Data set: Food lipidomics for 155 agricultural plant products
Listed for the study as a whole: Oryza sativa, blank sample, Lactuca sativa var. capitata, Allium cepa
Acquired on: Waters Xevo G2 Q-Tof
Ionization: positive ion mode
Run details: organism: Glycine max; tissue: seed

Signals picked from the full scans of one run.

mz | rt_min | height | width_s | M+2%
262.156 | 14.19 | 9.8e2 | 1 | -
251.188 | 14.19 | 9.1e2 | 4 | -
251.129 | 14.19 | 6.5e2 | 5 | -
229.145 | 14.20 | 1.2e3 | 2 | -
213.148 | 14.20 | 8.3e2 | 9 | -
149.024 | 14.20 | 5.8e2 | 6 | -
228.198 | 14.20 | 1.3e3 | 3 | -
257.139 | 14.20 | 8.9e2 | 4 | -
271.153 | 14.20 | 7.2e2 | 2 | -
179.109 | 14.20 | 6.3e2 | 3 | -
271.192 | 14.20 | 5.6e2 | 2 | -
246.169 | 14.21 | 9.7e2 | 6 | -
237.147 | 14.21 | 8.2e2 | 8 | -
241.101 | 14.21 | 8.0e2 | 2 | -
141.098 | 14.21 | 6.9e2 | 1 | -
302.196 | 14.21 | 6.7e2 | 2 | -
272.148 | 14.21 | 5.6e2 | 2 | -
193.126 | 14.21 | 5.2e2 | 2 | -
260.150 | 14.21 | 1.2e3 | 6 | -
153.091 | 14.21 | 1.1e3 | 2 | -
283.154 | 14.21 | 6.0e2 | 4 | -
391.278 | 14.21 | 5.8e2 | 3 | -
253.180 | 14.21 | 5.6e2 | 5 | -
155.075 | 14.22 | 8.2e2 | 2 | -
241.144 | 14.22 | 1.0e3 | 2 | -
167.104 | 14.22 | 8.5e2 | 5 | -
391.288 | 14.23 | 6.1e2 | 1 | -
201.115 | 14.23 | 1.4e3 | 4 | -
157.087 | 14.23 | 1.3e3 | 6 | -
195.139 | 14.23 | 1.2e3 | 4 | -
262.164 | 14.23 | 9.9e2 | 7 | -
267.159 | 14.23 | 9.6e2 | 4 | -
318.195 | 14.23 | 7.6e2 | 2 | -
279.158 | 14.24 | 9.3e2 | 4 | -
285.166 | 14.24 | 6.3e2 | 3 | -
111.043 | 14.24 | 5.3e2 | 2 | -
253.142 | 14.24 | 1.5e3 | 3 | -
267.122 | 14.24 | 6.6e2 | 2 | -
237.145 | 14.24 | 5.7e2 | 6 | -
223.093 | 14.24 | 5.3e2 | 3 | -
211.132 | 14.25 | 1.9e3 | 6 | -
213.113 | 14.25 | 1.2e3 | 5 | -
228.202 | 14.25 | 1.0e3 | 3 | -
137.098 | 14.25 | 8.8e2 | 6 | -
103.954 | 14.25 | 7.9e2 | 2 | -
227.202 | 14.25 | 5.7e2 | 5 | -
155.109 | 14.26 | 1.3e3 | 5 | -
251.160 | 14.26 | 9.7e2 | 1 | -
179.107 | 14.26 | 9.4e2 | 2 | -
129.103 | 14.26 | 7.5e2 | 7 | -
199.094 | 14.26 | 7.0e2 | 6 | -
193.126 | 14.26 | 5.9e2 | 5 | -
163.134 | 14.26 | 5.8e2 | 3 | -
288.179 | 14.26 | 1.1e3 | 6 | -
241.143 | 14.26 | 9.5e2 | 1 | -
197.119 | 14.26 | 8.9e2 | 8 | -
225.111 | 14.26 | 7.6e2 | 4 | -
115.077 | 14.26 | 6.7e2 | 4 | -
253.140 | 14.27 | 7.2e2 | 2 | -
185.082 | 14.27 | 6.8e2 | 4 | -
185.147 | 14.27 | 6.3e2 | 2 | -
187.098 | 14.27 | 8.6e2 | 4 | -
137.094 | 14.27 | 6.7e2 | 3 | -
244.155 | 14.28 | 9.6e2 | 3 | -
119.090 | 14.28 | 7.7e2 | 13 | -
151.111 | 14.28 | 7.2e2 | 2 | -
293.196 | 14.28 | 6.3e2 | 1 | -
193.122 | 14.28 | 6.2e2 | 5 | -
279.159 | 14.28 | 1.2e3 | 6 | -
197.115 | 14.28 | 8.8e2 | 1 | -
127.076 | 14.28 | 6.4e2 | 6 | -
302.197 | 14.28 | 5.3e2 | 2 | -
211.098 | 14.29 | 7.9e2 | 2 | -
220.154 | 14.29 | 7.4e2 | 2 | -
213.112 | 14.29 | 1.2e3 | 8 | -
139.109 | 14.29 | 1.0e3 | 2 | -
179.104 | 14.29 | 6.2e2 | 5 | -
225.110 | 14.29 | 1.0e3 | 1 | -
290.197 | 14.29 | 6.4e2 | 1 | -
235.133 | 14.29 | 6.0e2 | 1 | -
181.087 | 14.29 | 5.7e2 | 2 | -
139.049 | 14.30 | 9.2e2 | 3 | -
197.152 | 14.30 | 8.2e2 | 2 | -
217.105 | 14.30 | 7.3e2 | 2 | -
228.130 | 14.30 | 6.2e2 | 2 | -
213.142 | 14.30 | 9.7e2 | 1 | -
271.156 | 14.30 | 8.2e2 | 6 | -
171.152 | 14.30 | 7.7e2 | 3 | -
141.090 | 14.30 | 7.2e2 | 4 | -
318.185 | 14.30 | 7.1e2 | 6 | -
155.107 | 14.31 | 1.1e3 | 4 | -
197.119 | 14.31 | 9.4e2 | 2 | -
245.140 | 14.31 | 1.0e3 | 4 | -
255.157 | 14.31 | 9.8e2 | 3 | -
246.171 | 14.31 | 9.4e2 | 5 | -
101.061 | 14.31 | 6.0e2 | 4 | -
262.167 | 14.31 | 5.3e2 | 3 | -
157.085 | 14.32 | 1.1e3 | 2 | -
229.144 | 14.32 | 1.3e3 | 4 | -
228.196 | 14.32 | 1.1e3 | 4 | -
304.176 | 14.32 | 1.0e3 | 2 | -
213.183 | 14.32 | 7.3e2 | 2 | -
318.191 | 14.32 | 6.5e2 | 2 | -
269.183 | 14.33 | 5.6e2 | 2 | -
272.152 | 14.34 | 6.5e2 | 4 | -
215.130 | 14.34 | 6.0e2 | 2 | -
311.181 | 14.34 | 5.7e2 | 2 | -
187.101 | 14.34 | 5.5e2 | 3 | -
211.130 | 14.34 | 1.9e3 | 3 | -
195.101 | 14.34 | 6.9e2 | 10 | -
358.222 | 14.34 | 5.5e2 | 2 | -
271.188 | 14.35 | 8.9e2 | 1 | -
269.173 | 14.35 | 8.6e2 | 3 | -
260.152 | 14.35 | 9.7e2 | 1 | -
244.155 | 14.35 | 8.9e2 | 4 | -
225.110 | 14.35 | 7.4e2 | 2 | -
253.179 | 14.35 | 6.5e2 | 3 | -
220.155 | 14.35 | 5.8e2 | 1 | -
201.114 | 14.35 | 1.1e3 | 4 | -
211.096 | 14.35 | 8.8e2 | 2 | -
199.098 | 14.35 | 5.2e2 | 2 | -
239.127 | 14.36 | 7.8e2 | 2 | -
237.150 | 14.36 | 7.6e2 | 8 | -
283.154 | 14.36 | 5.9e2 | 3 | -
197.158 | 14.36 | 5.7e2 | 3 | -
227.197 | 14.36 | 9.2e2 | 2 | -
139.052 | 14.36 | 7.8e2 | 2 | -
209.118 | 14.37 | 1.2e3 | 8 | -
157.085 | 14.37 | 9.6e2 | 3 | -
241.145 | 14.37 | 9.6e2 | 2 | -
183.134 | 14.37 | 6.5e2 | 2 | -
274.162 | 14.37 | 6.4e2 | 2 | -
139.079 | 14.37 | 6.4e2 | 2 | -
267.114 | 14.37 | 7.1e2 | 1 | -
267.156 | 14.38 | 7.9e2 | 6 | -
181.087 | 14.38 | 7.6e2 | 4 | -
239.131 | 14.38 | 1.0e3 | 2 | -
245.139 | 14.38 | 5.6e2 | 3 | -
151.096 | 14.38 | 5.3e2 | 5 | -
153.088 | 14.38 | 1.4e3 | 3 | -
171.149 | 14.38 | 1.2e3 | 8 | -
171.103 | 14.38 | 1.0e3 | 18 | -
205.086 | 14.38 | 8.5e2 | 2 | -
378.209 | 14.38 | 6.5e2 | 1 | -
201.109 | 14.39 | 1.1e3 | 3 | -
279.164 | 14.39 | 1.0e3 | 2 | -
103.955 | 14.39 | 8.8e2 | 3 | -
267.125 | 14.39 | 7.9e2 | 2 | -
119.087 | 14.39 | 6.0e2 | 3 | -
241.110 | 14.39 | 1.0e3 | 3 | -
272.147 | 14.39 | 6.4e2 | 3 | -
271.152 | 14.39 | 6.2e2 | 2 | -
283.161 | 14.40 | 5.8e2 | 1 | -
215.129 | 14.40 | 7.3e2 | 3 | -
274.165 | 14.40 | 6.5e2 | 2 | -
127.077 | 14.40 | 5.9e2 | 2 | -
255.122 | 14.40 | 5.6e2 | 3 | -
244.157 | 14.41 | 8.5e2 | 4 | -
251.186 | 14.41 | 7.7e2 | 4 | -
169.128 | 14.41 | 7.1e2 | 2 | -
246.169 | 14.41 | 8.7e2 | 4 | -
139.073 | 14.41 | 6.0e2 | 2 | -
235.131 | 14.41 | 6.0e2 | 2 | -
165.091 | 14.41 | 5.9e2 | 3 | -
318.196 | 14.41 | 6.1e2 | 4 | -
129.098 | 14.41 | 5.3e2 | 4 | -
243.120 | 14.42 | 6.8e2 | 2 | -
127.072 | 14.42 | 6.5e2 | 2 | -
155.072 | 14.42 | 5.4e2 | 5 | -
255.159 | 14.42 | 1.1e3 | 7 | -
225.110 | 14.42 | 8.4e2 | 4 | -
274.166 | 14.42 | 7.9e2 | 3 | -
262.166 | 14.43 | 7.4e2 | 2 | -
197.116 | 14.43 | 1.3e3 | 6 | -
157.088 | 14.43 | 1.1e3 | 3 | -
258.127 | 14.43 | 5.7e2 | 2 | -
163.133 | 14.43 | 5.5e2 | 2 | -
257.175 | 14.43 | 5.4e2 | 3 | -
272.145 | 14.44 | 6.8e2 | 3 | -
165.092 | 14.44 | 5.2e2 | 3 | -
279.157 | 14.44 | 1.1e3 | 3 | -
204.125 | 14.44 | 6.5e2 | 1 | -
318.185 | 14.44 | 6.2e2 | 1 | -
201.115 | 14.45 | 9.0e2 | 2 | -
391.285 | 14.45 | 7.8e2 | 3 | -
203.127 | 14.45 | 6.6e2 | 2 | -
218.139 | 14.45 | 6.0e2 | 4 | -
267.158 | 14.45 | 1.0e3 | 5 | -
199.097 | 14.45 | 7.5e2 | 4 | -
211.169 | 14.45 | 6.6e2 | 2 | -
251.192 | 14.45 | 6.1e2 | 2 | -
251.130 | 14.45 | 5.3e2 | 2 | -
187.097 | 14.45 | 6.4e2 | 4 | -
195.119 | 14.45 | 6.3e2 | 1 | -
135.120 | 14.45 | 5.5e2 | 2 | -
288.184 | 14.46 | 8.8e2 | 3 | -
190.955 | 14.47 | 1.1e3 | 5 | -
244.159 | 14.47 | 7.7e2 | 2 | -
246.171 | 14.47 | 9.9e2 | 3 | -
228.130 | 14.47 | 5.7e2 | 3 | -
391.278 | 14.48 | 6.3e2 | 4 | -
209.154 | 14.48 | 8.3e2 | 1 | -
